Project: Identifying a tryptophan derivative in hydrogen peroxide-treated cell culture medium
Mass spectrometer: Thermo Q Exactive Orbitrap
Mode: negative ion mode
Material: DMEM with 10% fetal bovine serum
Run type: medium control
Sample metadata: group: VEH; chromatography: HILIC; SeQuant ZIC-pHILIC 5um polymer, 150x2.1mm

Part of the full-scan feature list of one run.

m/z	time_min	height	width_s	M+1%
161.0461	9.14	5.8e4	12	-
184.0623	9.14	5.8e4	12	-
201.0777	9.14	4.4e4	13	-
214.0730	9.14	4.3e4	12	-
188.0571	9.14	4.1e4	19	-
173.0462	9.14	4.1e4	12	-
185.0827	9.14	4.1e4	11	-
174.0664	9.14	4.0e4	12	-
146.0350	9.14	3.8e4	12	-
93.0084	9.14	3.7e4	10	-
193.0724	9.14	2.9e4	15	-
176.0569	9.14	2.8e4	12	-
142.0400	9.14	2.7e4	10	-
196.0622	9.14	2.7e4	12	-
200.0571	9.14	2.5e4	13	-
205.0725	9.14	2.2e4	16	-
257.1155	9.14	2.2e4	14	-
147.0304	9.14	2.1e4	15	-
170.0464	9.14	2.1e4	10	-
158.0463	9.17	5.5e4	19	-
117.0196	9.17	5.0e4	13	-
242.0796	9.17	3.4e4	15	-
89.0135	9.17	2.6e4	10	-
179.0568	9.17	1.9e4	19	-
212.0229	9.21	2.0e4	24	-
94.9964	9.24	7.8e4	7	-
94.9631	9.24	6.0e4	6	-
91.0389	9.24	4.8e4	12	-
180.1090	9.26	5.7e4	16	-
203.0513	9.29	5.3e4	21	-
151.0601	9.31	5.4e4	14	-
218.0221	9.31	3.2e4	22	-
355.0313	9.33	5.1e4	15	36
265.0442	9.33	3.0e4	21	-
399.0968	9.33	2.6e4	14	-
91.0051	9.33	2.1e4	78	-
358.0036	9.33	2.1e4	25	-
189.0898	9.36	1.8e5	15	-
242.0408	9.36	1.1e5	26	11
91.0389	9.36	6.1e4	16	-
163.0392	9.36	6.0e4	17	-
405.1048	9.36	6.0e4	15	22
391.1550	9.36	5.8e4	15	19
432.0095	9.36	5.6e4	17	17
220.0461	9.36	4.7e4	19	-
119.0491	9.36	4.1e4	15	-
403.1771	9.36	3.5e4	12	-
361.1410	9.36	3.1e4	11	-
184.0621	9.36	2.9e4	8	-
205.0823	9.36	2.8e4	20	-
260.0390	9.36	2.4e4	23	-
276.0546	9.36	2.4e4	21	-
442.0366	9.36	2.2e4	15	-
172.0696	9.36	2.0e4	17	-
251.1261	9.36	2.0e4	20	-
159.0668	9.38	1.2e5	8	-
157.0511	9.38	1.2e5	8	-
175.0618	9.38	7.2e4	14	-
236.0238	9.38	5.4e4	19	-
173.0826	9.38	4.9e4	4	-
415.1321	9.38	3.8e4	17	-
187.0619	9.38	3.1e4	19	-
173.0462	9.38	2.6e4	7	-
185.0825	9.38	2.5e4	8	-
181.0632	9.38	2.4e4	17	-
371.1680	9.38	2.4e4	13	-
201.0776	9.38	1.9e4	16	-
212.0753	9.41	1.8e5	21	-
165.0185	9.41	1.0e5	134	11
175.0715	9.41	2.4e4	22	-
230.0734	9.41	2.0e4	19	-
107.9330	9.43	4.8e4	193	-
250.1308	9.43	3.3e4	12	-
94.9625	9.45	8.1e4	32	-
170.9961	9.45	7.9e4	51	-
289.0589	9.45	7.3e4	23	-
283.0784	9.45	6.4e4	15	-
173.0809	9.45	5.1e4	6	-
287.0523	9.45	4.8e4	23	-
288.0555	9.45	3.4e4	22	-
252.0681	9.45	3.4e4	26	-
308.0129	9.45	3.3e4	26	-
207.0294	9.45	2.7e4	13	-
118.0499	9.45	2.1e4	104	-
301.9960	9.45	1.9e4	23	-
207.0883	9.47	2.8e4	18	-
114.0290	9.49	5.2e4	20	-
290.0623	9.49	4.4e4	23	-
256.0592	9.49	1.9e4	16	-
94.9959	9.51	7.5e4	11	-
159.0667	9.53	9.1e4	16	-
176.0934	9.53	2.0e4	21	-
105.9349	9.58	1.1e5	102	-
76.9902	9.58	2.2e4	122	-
131.0352	9.60	1.5e5	6	-
91.0389	9.60	4.8e4	8	-
134.9595	9.60	4.7e4	40	-
174.9613	9.60	4.0e4	118	-
172.9157	9.60	3.3e4	23	-
358.8808	9.60	2.0e4	29	-
156.9421	9.63	9.4e4	36	-
157.0511	9.63	8.6e4	15	-
162.9592	9.63	7.3e4	20	-
188.9386	9.63	6.1e4	21	-
156.9541	9.63	4.2e4	14	-
222.9145	9.63	4.0e4	20	-
139.0139	9.63	3.0e4	25	-
140.9646	9.65	7.6e4	36	12
308.9952	9.65	5.3e4	13	-
334.9917	9.65	2.6e4	13	-
204.9127	9.65	2.0e4	18	-
310.9021	9.67	1.1e5	21	-
180.9573	9.67	5.3e4	35	12
152.9702	9.67	3.3e4	38	-
234.9321	9.67	2.9e4	18	-
172.9984	9.67	2.6e4	27	-
572.0817	9.67	2.5e4	13	-
311.9017	9.67	2.1e4	21	-
386.9731	9.67	2.1e4	11	-
239.0033	9.67	2.0e4	18	-
172.9693	9.67	1.9e4	95	-
246.9296	9.67	1.9e4	14	-
267.0251	9.69	6.9e4	10	-
292.8916	9.69	5.1e4	35	-
310.0618	9.69	5.0e4	37	-
228.9315	9.69	3.6e4	18	-
114.9367	9.69	2.5e4	65	-
326.0917	9.69	1.9e4	10	-
419.0089	9.72	3.5e4	9	-
167.0202	9.74	2.8e4	14	-
74.9927	9.77	2.0e5	130	-
157.0511	9.77	1.4e5	15	-
173.0461	9.77	2.4e4	12	-
94.9962	9.79	8.1e4	6	-
325.1091	9.79	6.1e4	13	-
383.1148	9.79	5.9e4	14	15
191.0553	9.82	1.3e5	10	-
415.9817	9.82	6.0e4	13	18
270.0031	9.82	4.5e4	15	-
145.0608	9.82	4.0e4	15	-
226.0128	9.82	3.9e4	14	-
199.0007	9.82	3.7e4	11	-
186.0199	9.84	1.3e5	14	-
204.0306	9.84	1.1e5	11	-
351.0668	9.84	1.0e5	11	12
248.0208	9.84	8.9e4	14	-
170.0517	9.84	7.5e4	11	-
339.0028	9.84	5.9e4	10	22
344.1024	9.84	4.1e4	9	-
238.0066	9.84	2.3e4	12	-
169.9885	9.84	2.3e4	12	-
204.0181	9.84	2.2e4	12	-
262.0217	9.84	2.2e4	15	-
94.9963	9.86	7.8e4	11	-
100.0393	9.86	5.0e4	17	-
242.0515	9.86	2.9e4	14	-
75.9935	9.86	2.3e4	130	-
359.9862	9.86	2.2e4	14	-
219.9957	9.86	2.1e4	14	-
113.0233	9.88	1.9e4	29	-
161.0559	9.90	2.2e4	24	-
94.9629	9.93	7.5e4	35	-
141.0296	9.93	3.9e4	12	-
110.9747	9.93	3.5e4	9	-
172.9166	9.93	2.7e4	22	-
125.8992	9.95	1.1e5	54	-
125.8980	9.95	7.0e4	55	-
179.0551	9.95	3.8e4	18	-
127.8962	9.95	3.4e4	103	-
173.8301	9.97	7.0e4	4	-
150.9371	9.97	3.3e4	36	-
197.8515	9.97	3.1e4	5	-
221.9969	9.97	2.5e4	5	-
148.9609	9.97	2.3e4	32	-
217.0294	10.02	3.2e4	18	-
180.9254	10.02	2.6e4	6	-
171.8302	10.05	5.5e4	12	-
106.0204	10.05	4.7e4	25	-
116.0243	10.05	4.4e4	30	-
152.9382	10.05	3.8e4	9	-
230.9162	10.05	2.4e4	7	-
178.8223	10.05	2.4e4	11	-
85.9985	10.05	2.2e4	10	-
172.7891	10.05	2.1e4	7	-
159.0668	10.07	1.2e5	30	9
175.0618	10.07	9.3e4	16	-
149.0459	10.07	8.9e4	22	-
171.8317	10.07	8.5e4	16	-
189.0775	10.07	7.7e4	21	-
187.0618	10.07	5.3e4	11	-
173.0825	10.07	5.1e4	39	-
106.0596	10.07	5.0e4	17	-
84.0192	10.07	4.8e4	13	-
175.8275	10.07	4.5e4	13	-
140.0455	10.07	3.7e4	17	-
137.0346	10.07	3.6e4	38	-
184.0622	10.07	3.6e4	17	-
151.0615	10.07	3.1e4	14	-
201.0777	10.07	3.1e4	17	-
137.0458	10.07	2.9e4	14	-
